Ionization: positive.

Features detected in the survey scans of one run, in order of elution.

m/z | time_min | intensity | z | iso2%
198.185 | 0.04 | 2.7e4 | - | -
232.930 | 0.09 | 5.5e3 | - | -
220.026 | 0.11 | 7.1e3 | - | -
273.955 | 0.12 | 1.4e4 | - | -
231.910 | 0.12 | 5.4e3 | - | -
232.930 | 0.16 | 5.5e3 | - | -
273.955 | 0.20 | 1.4e4 | - | -
220.023 | 0.20 | 6.4e3 | - | -
232.927 | 0.22 | 6.0e3 | - | -
279.096 | 0.23 | 7.9e3 | - | -
220.026 | 0.26 | 6.7e3 | - | -
272.936 | 0.26 | 5.5e3 | - | -
305.151 | 0.26 | 1.4e4 | - | -
259.143 | 0.26 | 1.1e4 | - | -
295.121 | 0.27 | 2.4e4 | 1 | 66
265.146 | 0.27 | 4.0e4 | - | -
204.225 | 0.27 | 2.5e4 | - | -
267.146 | 0.28 | 1.7e4 | - | -
255.945 | 0.29 | 9.9e3 | - | -
112.111 | 0.29 | 4.6e4 | 1 | -
146.164 | 0.29 | 4.0e4 | 1 | -
273.955 | 0.30 | 1.6e4 | - | -
215.224 | 0.30 | 1.2e4 | - | -
293.121 | 0.30 | 8.0e3 | - | -
187.057 | 0.30 | 3.2e4 | 1 | 14
257.979 | 0.30 | 2.5e4 | - | -
126.997 | 0.30 | 1.0e4 | - | -
168.025 | 0.30 | 8.9e3 | - | -
168.565 | 0.30 | 8.4e3 | - | -
159.559 | 0.30 | 6.6e3 | - | -
186.036 | 0.30 | 6.5e3 | - | -
260.010 | 0.31 | 5.8e4 | 1 | 28
111.009 | 0.31 | 4.5e4 | - | -
112.005 | 0.31 | 4.5e4 | - | -
151.036 | 0.31 | 3.5e4 | 1 | 14
82.013 | 0.31 | 3.4e4 | - | -
225.988 | 0.31 | 3.3e4 | - | -
239.969 | 0.31 | 2.3e4 | - | -
169.045 | 0.31 | 2.2e4 | 1 | -
198.940 | 0.31 | 2.1e4 | - | -
255.942 | 0.31 | 1.8e4 | - | -
146.029 | 0.31 | 1.7e4 | - | -
323.092 | 0.31 | 1.0e4 | - | -
300.076 | 0.31 | 8.8e3 | - | -
200.973 | 0.31 | 8.6e3 | - | -
341.104 | 0.31 | 7.8e3 | - | -
199.614 | 0.31 | 6.2e3 | - | -
73.530 | 0.31 | 5.6e3 | - | -
195.993 | 0.31 | 5.4e3 | - | -
342.103 | 0.31 | 9.0e3 | - | -
216.950 | 0.31 | 7.7e3 | - | -
372.262 | 0.31 | 6.2e3 | - | -
84.080 | 0.32 | 4.9e4 | - | -
405.000 | 0.32 | 5.2e4 | 1 | -
505.098 | 0.32 | 4.5e4 | - | -
420.972 | 0.32 | 4.2e4 | - | -
489.122 | 0.32 | 3.2e4 | - | -
521.073 | 0.32 | 2.7e4 | - | -
169.094 | 0.32 | 2.0e4 | - | -
337.009 | 0.32 | 1.9e4 | - | -
421.136 | 0.32 | 1.7e4 | - | -
488.959 | 0.32 | 9.5e3 | - | -
188.175 | 0.32 | 5.5e3 | - | -
459.105 | 0.33 | 6.1e4 | - | -
578.944 | 0.33 | 5.1e4 | - | -
225.023 | 0.33 | 4.9e4 | - | -
443.130 | 0.33 | 4.6e4 | - | -
510.955 | 0.33 | 4.2e4 | - | -
320.872 | 0.33 | 3.8e4 | - | -
291.014 | 0.33 | 3.5e4 | - | -
562.969 | 0.33 | 2.9e4 | - | -
494.982 | 0.33 | 2.8e4 | - | -
475.079 | 0.33 | 2.3e4 | - | -
304.896 | 0.33 | 2.2e4 | 1 | -
336.846 | 0.33 | 2.2e4 | - | -
361.002 | 0.33 | 1.9e4 | - | -
375.141 | 0.33 | 1.6e4 | - | -
436.949 | 0.33 | 1.6e4 | - | -
189.160 | 0.33 | 1.5e4 | - | -
327.053 | 0.33 | 1.4e4 | - | -
200.041 | 0.33 | 1.4e4 | - | -
426.993 | 0.33 | 1.3e4 | - | -
595.084 | 0.33 | 1.3e4 | - | -
646.935 | 0.33 | 1.1e4 | - | -
322.868 | 0.33 | 8.8e3 | - | -
178.058 | 0.33 | 8.7e3 | - | -
630.959 | 0.33 | 6.5e3 | - | -
595.926 | 0.33 | 5.6e3 | - | -
410.853 | 0.33 | 6.5e4 | - | -
426.828 | 0.33 | 6.1e4 | - | -
290.850 | 0.33 | 6.0e4 | - | -
510.789 | 0.33 | 4.8e4 | - | -
219.083 | 0.33 | 3.0e4 | - | -
562.804 | 0.33 | 2.8e4 | - | -
462.866 | 0.33 | 2.5e4 | - | -
387.009 | 0.33 | 2.3e4 | - | -
390.951 | 0.33 | 2.0e4 | - | -
376.975 | 0.33 | 1.8e4 | - | -
124.922 | 0.33 | 1.7e4 | - | -
292.846 | 0.33 | 1.5e4 | - | -
371.034 | 0.33 | 1.0e4 | - | -
326.889 | 0.33 | 8.8e3 | - | -
487.112 | 0.33 | 8.5e3 | - | -
512.952 | 0.33 | 7.9e3 | - | -
612.890 | 0.33 | 7.7e3 | - | -
106.949 | 0.33 | 6.5e3 | - | -
419.121 | 0.33 | 5.8e3 | - | -
402.982 | 0.34 | 1.9e4 | - | -
197.101 | 0.34 | 1.1e4 | - | -
201.934 | 0.34 | 5.7e4 | - | -
212.853 | 0.34 | 3.8e4 | - | -
239.921 | 0.34 | 3.7e4 | - | -
213.076 | 0.34 | 3.7e4 | - | -
196.878 | 0.34 | 3.1e4 | - | -
180.904 | 0.34 | 1.1e4 | - | -
203.932 | 0.34 | 1.0e4 | - | -
158.092 | 0.35 | 6.0e4 | - | -
157.108 | 0.35 | 9.9e3 | - | -
192.123 | 0.35 | 6.8e3 | - | -
203.054 | 0.35 | 6.6e4 | - | -
110.071 | 0.35 | 5.6e4 | - | -
358.189 | 0.35 | 3.7e4 | - | -
348.935 | 0.35 | 2.7e4 | - | -
332.960 | 0.35 | 2.1e4 | - | -
189.134 | 0.35 | 2.0e4 | - | -
369.029 | 0.35 | 2.0e4 | - | -
137.071 | 0.35 | 1.9e4 | - | -
364.908 | 0.35 | 1.8e4 | - | -
185.959 | 0.35 | 1.8e4 | - | -
280.095 | 0.35 | 1.8e4 | - | -
169.985 | 0.35 | 1.4e4 | - | -
495.934 | 0.35 | 1.4e4 | - | -
162.955 | 0.35 | 1.4e4 | - | -
353.055 | 0.35 | 1.2e4 | - | -
385.003 | 0.35 | 9.6e3 | - | -
479.961 | 0.35 | 9.5e3 | - | -
399.147 | 0.35 | 7.9e3 | - | -
516.031 | 0.35 | 6.9e3 | - | -
367.144 | 0.36 | 2.5e4 | - | -
241.032 | 0.36 | 2.5e4 | 1 | -
272.092 | 0.36 | 2.0e4 | - | -
290.149 | 0.36 | 1.4e4 | - | -
124.999 | 0.36 | 1.4e4 | - | -
304.162 | 0.36 | 9.0e3 | - | -
430.018 | 0.36 | 7.7e3 | - | -
414.006 | 0.36 | 7.7e3 | - | -
532.005 | 0.36 | 6.1e3 | - | -
273.119 | 0.36 | 6.0e3 | - | -
391.196 | 0.36 | 5.6e3 | - | -
84.044 | 0.36 | 3.4e4 | - | -
489.120 | 0.36 | 2.7e4 | 1 | -
298.995 | 0.36 | 1.6e4 | - | -
126.021 | 0.36 | 1.3e4 | - | -
276.157 | 0.36 | 1.3e4 | - | -
340.023 | 0.36 | 1.2e4 | - | -
313.054 | 0.36 | 1.0e4 | - | -
527.077 | 0.36 | 9.9e3 | - | -
511.101 | 0.36 | 9.6e3 | - | -
320.977 | 0.36 | 6.8e3 | - | -
316.997 | 0.36 | 6.8e3 | - | -
283.985 | 0.36 | 5.9e3 | - | -
746.220 | 0.37 | 2.5e4 | - | -
219.047 | 0.37 | 1.5e4 | - | -
324.047 | 0.37 | 1.1e4 | - | -
381.966 | 0.37 | 7.0e3 | - | -
204.152 | 0.37 | 4.7e4 | - | -
146.117 | 0.37 | 2.6e4 | - | -
730.248 | 0.37 | 2.5e4 | 1 | -
114.065 | 0.37 | 1.9e4 | - | -
370.075 | 0.37 | 1.9e4 | - | -
261.104 | 0.37 | 6.5e3 | - | -
310.117 | 0.37 | 6.2e3 | - | -
235.093 | 0.37 | 5.6e3 | - | -
408.032 | 0.37 | 5.4e3 | - | -
427.099 | 0.38 | 5.9e4 | 1 | 8
465.055 | 0.38 | 2.4e4 | - | -
332.097 | 0.38 | 2.1e4 | - | -
274.093 | 0.38 | 1.9e4 | - | -
264.118 | 0.38 | 1.8e4 | - | -
449.082 | 0.38 | 1.2e4 | - | -
158.128 | 0.38 | 8.7e3 | - | -
584.166 | 0.38 | 8.4e3 | - | -
205.082 | 0.38 | 8.2e3 | - | -
568.187 | 0.38 | 7.7e3 | - | -
298.055 | 0.38 | 6.0e3 | - | -
102.091 | 0.38 | 3.0e4 | - | -
228.978 | 0.38 | 2.4e4 | - | -
244.082 | 0.38 | 2.2e4 | - | -
317.195 | 0.38 | 1.8e4 | - | -
705.193 | 0.38 | 1.7e4 | 1 | 11
689.220 | 0.38 | 1.4e4 | - | -
415.053 | 0.38 | 1.3e4 | - | -
260.053 | 0.38 | 1.0e4 | - | -
381.082 | 0.38 | 8.2e3 | - | -
138.055 | 0.38 | 7.5e3 | - | -
260.172 | 0.38 | 6.8e3 | - | -
70.063 | 0.38 | 5.9e3 | - | -
348.072 | 0.39 | 3.5e4 | - | -
144.101 | 0.39 | 2.2e4 | - | -
230.097 | 0.39 | 2.1e4 | - | -
371.063 | 0.39 | 1.9e4 | - | -
517.269 | 0.39 | 1.8e4 | 1 | -
547.291 | 0.39 | 1.7e4 | 1 | -
345.215 | 0.39 | 1.7e4 | - | -
362.017 | 0.39 | 1.7e4 | - | -
403.089 | 0.39 | 1.5e4 | 1 | -
324.058 | 0.39 | 1.4e4 | - | -
374.219 | 0.39 | 1.1e4 | - | -
375.221 | 0.39 | 1.1e4 | 1 | -
231.098 | 0.39 | 8.5e3 | - | -
431.046 | 0.39 | 7.7e3 | - | -
369.251 | 0.39 | 7.7e3 | 1 | -
330.062 | 0.39 | 7.4e3 | - | -
546.309 | 0.39 | 7.4e3 | - | -
314.085 | 0.39 | 7.2e3 | - | -
325.053 | 0.39 | 6.7e3 | - | -
431.240 | 0.39 | 6.6e3 | - | -
373.221 | 0.39 | 5.6e3 | - | -
327.071 | 0.40 | 6.1e4 | 1 | -
361.189 | 0.40 | 3.2e4 | 1 | 23
112.050 | 0.40 | 2.4e4 | - | -
277.103 | 0.40 | 2.2e4 | - | -
188.128 | 0.40 | 1.6e4 | - | -
228.081 | 0.40 | 1.3e4 | - | -
194.048 | 0.40 | 1.3e4 | - | -
173.091 | 0.40 | 1.3e4 | - | -
346.044 | 0.40 | 1.3e4 | - | -
282.119 | 0.40 | 1.1e4 | - | -
189.126 | 0.40 | 9.8e3 | - | -
374.215 | 0.40 | 9.2e3 | - | -
139.086 | 0.40 | 8.7e3 | - | -
167.117 | 0.40 | 8.6e3 | - | -
125.069 | 0.40 | 7.8e3 | - | -
272.173 | 0.40 | 7.7e3 | - | -
416.220 | 0.40 | 7.0e3 | - | -
360.228 | 0.40 | 6.5e3 | - | -
406.152 | 0.40 | 6.5e3 | - | -
461.274 | 0.40 | 6.4e3 | - | -
428.290 | 0.40 | 6.1e3 | - | -
152.056 | 0.40 | 6.0e3 | - | -
392.134 | 0.40 | 6.0e3 | - | -
136.061 | 0.40 | 5.7e3 | - | -
238.036 | 0.40 | 5.7e3 | - | -
343.213 | 0.40 | 5.3e3 | - | -
247.141 | 0.40 | 3.4e4 | - | -
192.160 | 0.40 | 8.6e3 | - | -
234.908 | 0.40 | 5.4e3 | - | -
161.980 | 0.42 | 9.9e3 | - | -
229.155 | 0.43 | 8.0e3 | - | -
147.112 | 0.43 | 6.5e3 | - | -
292.200 | 0.43 | 5.6e3 | - | -
136.931 | 0.43 | 2.7e4 | - | -
193.930 | 0.44 | 9.3e3 | - | -
204.998 | 0.44 | 7.7e3 | - | -
265.023 | 0.44 | 9.4e3 | - | -
204.995 | 0.45 | 7.2e3 | - | -
179.990 | 0.45 | 5.5e3 | - | -
195.968 | 0.46 | 2.0e4 | - | -
169.036 | 0.46 | 8.2e3 | - | -
431.046 | 0.46 | 6.3e3 | 1 | -
218.983 | 0.47 | 1.4e4 | - | -
270.952 | 0.47 | 1.7e4 | - | -
172.975 | 0.48 | 9.0e3 | - | -
306.999 | 0.48 | 8.1e3 | - | -
232.013 | 0.48 | 7.3e3 | - | -
128.950 | 0.49 | 1.5e4 | - | -
236.073 | 0.49 | 1.2e4 | - | -
125.986 | 0.50 | 6.7e4 | - | -
215.093 | 0.50 | 5.3e3 | - | -
159.968 | 0.51 | 5.7e3 | - | -
128.018 | 0.51 | 1.1e4 | - | -
159.026 | 0.51 | 5.8e3 | - | -
316.056 | 0.52 | 3.5e4 | - | -
141.000 | 0.52 | 2.2e4 | - | -
77.038 | 0.52 | 1.8e4 | - | -
160.132 | 0.53 | 1.1e4 | - | -
152.054 | 0.53 | 7.6e3 | - | -
202.037 | 0.53 | 1.5e4 | - | -
196.986 | 0.54 | 2.7e4 | - | -
390.983 | 0.54 | 7.7e3 | - | -
376.932 | 0.54 | 5.5e3 | - | -
112.048 | 0.54 | 4.0e4 | - | -
361.181 | 0.54 | 2.7e4 | - | -
186.110 | 0.54 | 2.0e4 | - | -
205.098 | 0.54 | 1.4e4 | - | -
189.121 | 0.54 | 1.3e4 | - | -
192.006 | 0.54 | 1.3e4 | - | -
392.128 | 0.54 | 1.0e4 | 1 | -
210.016 | 0.54 | 1.0e4 | - | -
331.042 | 0.54 | 9.8e3 | - | -
368.989 | 0.54 | 9.4e3 | - | -
150.980 | 0.54 | 7.9e3 | - | -
279.092 | 0.54 | 7.0e3 | - | -
96.005 | 0.54 | 5.5e3 | - | -
203.145 | 0.55 | 2.4e4 | - | -
324.058 | 0.55 | 2.1e4 | - | -
262.126 | 0.55 | 1.3e4 | - | -
236.067 | 0.55 | 1.3e4 | - | -
319.004 | 0.55 | 1.2e4 | - | -
346.036 | 0.55 | 8.6e3 | - | -
192.156 | 0.55 | 6.2e3 | - | -
201.004 | 0.55 | 4.5e4 | - | -
110.010 | 0.55 | 3.9e4 | - | -
237.027 | 0.55 | 3.7e4 | - | -
226.958 | 0.55 | 3.2e4 | - | -
113.962 | 0.55 | 3.1e4 | 1 | 5
110.973 | 0.55 | 3.0e4 | - | -
128.984 | 0.55 | 2.2e4 | - | -
136.021 | 0.55 | 2.1e4 | - | -
119.015 | 0.55 | 1.8e4 | - | -
173.009 | 0.55 | 1.0e4 | - | -
154.032 | 0.55 | 8.1e3 | - | -
375.008 | 0.55 | 7.6e3 | 1 | -
316.989 | 0.55 | 6.4e3 | - | -
152.000 | 0.56 | 3.4e4 | 1 | -
170.010 | 0.56 | 2.5e4 | - | -
309.046 | 0.56 | 2.1e4 | - | -
297.012 | 0.56 | 1.9e4 | - | -
252.985 | 0.56 | 1.3e4 | - | -
188.021 | 0.56 | 2.3e4 | - | -
134.115 | 0.56 | 1.7e4 | - | -
346.997 | 0.56 | 1.4e4 | - | -
261.057 | 0.56 | 1.1e4 | - | -
302.968 | 0.57 | 7.1e3 | - | -
337.055 | 0.57 | 1.0e4 | - | -
96.042 | 0.57 | 7.8e3 | - | -
406.143 | 0.57 | 7.3e3 | 1 | -
393.002 | 0.57 | 6.1e3 | - | -
135.025 | 0.58 | 9.5e3 | - | -
249.042 | 0.58 | 6.0e3 | - | -
87.024 | 0.58 | 5.6e3 | - | -
265.023 | 0.59 | 3.5e4 | 1 | -
324.044 | 0.59 | 2.5e4 | 1 | 7
313.050 | 0.59 | 7.2e3 | - | -
110.032 | 0.60 | 3.9e4 | - | -
272.967 | 0.60 | 2.7e4 | - | -
193.001 | 0.60 | 2.7e4 | - | -
357.035 | 0.60 | 2.7e4 | - | -
409.001 | 0.60 | 2.3e4 | 1 | -
311.030 | 0.60 | 2.1e4 | - | -
295.061 | 0.60 | 1.4e4 | 1 | -
156.018 | 0.60 | 1.3e4 | - | -
120.016 | 0.60 | 9.5e3 | - | -
401.060 | 0.60 | 7.0e3 | - | -
139.416 | 0.60 | 5.8e3 | - | -
206.019 | 0.60 | 5.7e3 | - | -
94.037 | 0.60 | 5.5e3 | - | -
247.138 | 0.60 | 4.0e4 | - | -
205.018 | 0.60 | 2.3e4 | - | -
374.025 | 0.60 | 2.1e4 | - | -
117.516 | 0.60 | 9.9e3 | - | -
108.511 | 0.60 | 7.5e3 | - | -
288.027 | 0.60 | 5.4e3 | - | -
237.986 | 0.61 | 1.8e4 | - | -
239.006 | 0.61 | 5.8e3 | - | -
258.943 | 0.63 | 6.5e3 | - | -
110.006 | 0.64 | 2.0e4 | - | -
229.152 | 0.64 | 1.5e4 | - | -
215.092 | 0.66 | 6.4e3 | - | -
282.119 | 0.66 | 4.9e4 | 1 | -
150.075 | 0.66 | 1.5e4 | - | -
281.017 | 0.66 | 7.5e3 | - | -
343.018 | 0.68 | 3.2e4 | 1 | -
232.010 | 0.68 | 1.6e4 | - | -
288.962 | 0.68 | 1.5e4 | - | -
181.019 | 0.68 | 1.2e4 | 2 | -
221.014 | 0.68 | 1.1e4 | - | -
125.514 | 0.68 | 8.3e3 | - | -
209.020 | 0.68 | 6.3e3 | - | -
229.973 | 0.68 | 5.8e3 | - | -
262.040 | 0.68 | 5.6e3 | - | -
449.073 | 0.68 | 5.6e3 | 1 | -
470.996 | 0.68 | 5.4e3 | - | -
110.032 | 0.68 | 5.3e4 | - | -
130.048 | 0.68 | 4.4e4 | - | -
320.028 | 0.68 | 2.6e4 | - | -
172.012 | 0.68 | 1.9e4 | 2 | -
232.013 | 0.68 | 1.7e4 | - | -
153.328 | 0.68 | 1.3e4 | - | -
250.022 | 0.68 | 1.3e4 | - | -
510.011 | 0.68 | 1.2e4 | 1 | -
366.034 | 0.68 | 1.2e4 | 1 | -
221.011 | 0.68 | 1.0e4 | - | -
361.030 | 0.68 | 9.3e3 | - | -
167.994 | 0.68 | 7.4e3 | - | -
84.042 | 0.68 | 7.3e3 | - | -
338.039 | 0.68 | 7.1e3 | - | -
418.001 | 0.68 | 7.0e3 | - | -
472.063 | 0.68 | 6.8e3 | - | -
258.031 | 0.68 | 5.7e3 | - | -
270.027 | 0.68 | 5.6e3 | - | -
237.992 | 0.68 | 5.6e3 | - | -
255.003 | 0.69 | 1.1e4 | 2 | -
273.038 | 0.69 | 1.0e4 | - | -
278.020 | 0.69 | 9.6e3 | - | -
135.027 | 0.69 | 7.4e3 | - | -
241.153 | 0.69 | 6.8e3 | 1 | -
297.039 | 0.69 | 6.1e3 | - | -
116.509 | 0.69 | 6.0e3 | - | -
296.029 | 0.69 | 6.0e3 | - | -
